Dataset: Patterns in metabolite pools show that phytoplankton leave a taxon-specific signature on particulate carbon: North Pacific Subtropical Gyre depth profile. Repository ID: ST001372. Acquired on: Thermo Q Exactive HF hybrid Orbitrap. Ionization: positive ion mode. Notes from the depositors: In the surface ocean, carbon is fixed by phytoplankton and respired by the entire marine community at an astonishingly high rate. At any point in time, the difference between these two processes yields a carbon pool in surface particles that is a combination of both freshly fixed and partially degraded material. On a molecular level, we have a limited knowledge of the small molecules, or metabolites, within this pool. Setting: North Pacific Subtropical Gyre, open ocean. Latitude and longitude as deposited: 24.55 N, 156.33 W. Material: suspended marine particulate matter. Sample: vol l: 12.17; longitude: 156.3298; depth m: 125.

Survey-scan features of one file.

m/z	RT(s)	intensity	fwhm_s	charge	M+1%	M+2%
215.063	297	3.9e4	5	-	-	-
160.060	297	3.4e4	4	-	-	-
166.080	297	3.3e4	6	-	-	-
132.078	297	2.9e4	5	-	-	-
99.014	297	2.8e4	2	-	-	-
417.176	297	3.2e4	8	-	-	-
415.158	298	2.6e4	4	-	-	-
111.045	298	2.3e5	2	-	-	-
141.047	298	1.9e5	2	-	-	-
99.045	298	1.4e5	2	-	-	-
113.060	298	1.3e5	2	-	-	-
113.024	298	1.3e5	2	-	-	-
136.100	298	1.2e5	6	-	-	-
130.087	298	1.1e5	2	-	-	-
150.085	298	1.0e5	8	-	-	-
155.107	298	9.0e4	6	-	-	-
110.061	298	8.7e4	2	-	-	-
126.055	298	8.5e4	3	-	-	-
96.045	298	6.9e4	2	-	-	-
124.040	298	5.7e4	6	-	-	-
123.097	298	5.5e4	8	-	-	-
215.164	298	4.7e4	13	-	-	-
152.095	298	4.5e4	6	-	-	-
141.107	298	3.0e4	7	-	-	-
313.155	299	7.5e4	3	1	19	-
489.755	299	4.7e4	2	2	42	-
428.147	299	3.7e4	2	-	-	-
401.179	300	6.9e4	3	-	-	-
396.223	300	5.2e4	3	-	-	-
361.186	300	3.9e4	3	-	-	-
424.255	300	3.2e4	4	-	-	-
151.112	300	6.2e4	4	-	-	-
169.123	300	5.7e4	5	-	-	-
133.101	300	5.6e4	4	-	-	-
446.749	300	5.1e4	3	2	51	-
260.165	300	3.2e4	3	-	-	-
187.133	301	1.4e5	3	1	9	-
416.251	301	1.2e5	2	2	42	-
324.202	301	9.9e4	3	1	14	-
209.115	301	6.4e4	3	-	-	-
